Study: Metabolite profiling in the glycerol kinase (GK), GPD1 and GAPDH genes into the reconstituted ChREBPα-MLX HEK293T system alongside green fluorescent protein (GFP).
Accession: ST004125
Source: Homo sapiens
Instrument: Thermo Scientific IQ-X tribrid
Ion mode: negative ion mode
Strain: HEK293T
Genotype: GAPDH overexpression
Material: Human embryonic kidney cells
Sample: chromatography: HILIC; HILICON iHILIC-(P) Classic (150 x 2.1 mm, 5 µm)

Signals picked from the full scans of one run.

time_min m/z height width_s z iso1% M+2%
15.07 417.343 2.2e4 6 - - -
15.07 564.797 2.1e4 11 - - -
15.07 604.809 2.1e4 9 - - -
15.07 364.361 2.0e4 8 - - -
15.07 686.735 2.0e4 8 - - -
15.07 505.827 1.7e4 11 - - -
15.07 868.682 1.6e4 6 - - -
15.09 269.901 1.7e5 11 - - -
15.09 644.744 1.6e5 8 1 19 12
15.09 284.898 1.5e5 11 - - -
15.09 309.893 1.4e5 11 - - -
15.09 578.772 1.4e5 9 - - -
15.09 99.006 9.7e4 15 - - -
15.09 326.909 9.6e4 12 - - -
15.09 203.929 9.6e4 11 - - -
15.09 293.898 8.6e4 11 - - -
15.09 106.986 7.2e4 6 - - -
15.09 392.881 6.9e4 11 - - -
15.09 253.906 6.5e4 11 - - -
15.09 81.991 6.4e4 6 - - -
15.09 359.870 5.9e4 11 - - -
15.09 872.646 5.8e4 8 - - -
15.09 481.829 5.6e4 11 - - -
15.09 697.726 4.5e4 8 - - -
15.09 684.736 4.3e4 9 - - -
15.09 611.758 4.3e4 8 - - -
15.09 477.811 4.2e4 8 - - -
15.09 664.740 4.2e4 8 - - -
15.09 591.762 3.8e4 9 - - -
15.09 497.803 3.5e4 9 - - -
15.09 514.818 3.3e4 11 - - -
15.09 125.981 3.1e4 9 - - -
15.09 758.695 3.1e4 6 - - -
15.09 124.002 3.1e4 14 - - -
15.09 725.709 2.9e4 6 - - -
15.09 580.771 2.8e4 8 - - -
15.09 141.017 2.7e4 21 - - -
15.09 90.991 2.4e4 9 - - -
15.09 142.996 2.4e4 15 - - -
15.09 537.796 2.0e4 6 - - -
15.09 806.674 1.9e4 6 - - -
15.09 481.808 1.9e4 8 - - -
15.09 521.800 1.8e4 6 - - -
15.09 165.973 1.6e4 18 - - -
15.09 425.331 1.6e4 6 - - -
15.09 285.932 1.6e4 9 - - -
15.09 312.893 1.4e4 6 - - -
15.09 286.895 1.4e4 8 - - -
15.12 538.780 2.1e5 9 1 5 14
15.12 424.829 2.0e5 8 1 23 -
15.12 286.916 1.5e5 11 - - -
15.12 220.944 1.4e5 14 - - -
15.12 371.846 1.3e5 8 1 22 -
15.12 660.718 1.2e5 8 - - -
15.12 594.746 1.1e5 8 - - -
15.12 391.841 8.5e4 9 - - -
15.12 766.682 8.3e4 8 - - -
15.12 288.895 6.0e4 14 - - -
15.12 782.656 5.9e4 8 - - -
15.12 652.731 5.7e4 8 - - -
15.12 485.798 5.1e4 6 - - -
15.12 619.744 5.0e4 6 - - -
15.12 474.806 4.9e4 9 - - -
15.12 431.831 4.8e4 9 - - -
15.12 888.620 4.7e4 6 - - -
15.12 100.989 4.3e4 11 - - -
15.12 599.749 4.3e4 6 - - -
15.12 700.710 3.9e4 8 - - -
15.12 448.847 3.9e4 9 - - -
15.12 607.736 3.6e4 6 - - -
15.12 705.713 3.4e4 6 - - -
15.12 627.732 3.4e4 6 - - -
15.12 672.727 3.4e4 6 - - -
15.12 272.901 3.4e4 11 - - -
15.12 375.844 3.0e4 11 - - -
15.12 122.972 2.9e4 8 - - -
15.12 84.991 2.7e4 15 - - -
15.12 680.714 2.7e4 6 - - -
15.12 122.973 2.5e4 26 - - -
15.12 162.966 2.4e4 25 - - -
15.12 516.797 2.3e4 8 - - -
15.12 662.717 2.2e4 6 - - -
15.12 206.929 2.1e4 11 - - -
15.12 91.030 2.0e4 8 - - -
15.12 127.001 1.5e4 26 - - -
15.12 134.973 1.5e4 28 - - -
15.12 259.893 1.4e4 9 - - -
15.14 488.782 2.1e5 9 - - -
15.14 554.753 1.6e5 9 - - -
15.14 440.802 1.0e5 8 1 36 -
15.14 676.692 7.6e4 8 - - -
15.14 379.834 7.2e4 8 1 32 -
15.14 325.867 6.8e4 11 - - -
15.14 490.780 4.5e4 9 - - -
15.14 556.752 3.6e4 8 - - -
15.14 493.785 3.1e4 8 - - -
15.14 668.705 3.0e4 6 - - -
15.14 532.771 2.9e4 8 - - -
15.14 716.684 2.8e4 8 - - -
15.14 399.830 2.6e4 8 - - -
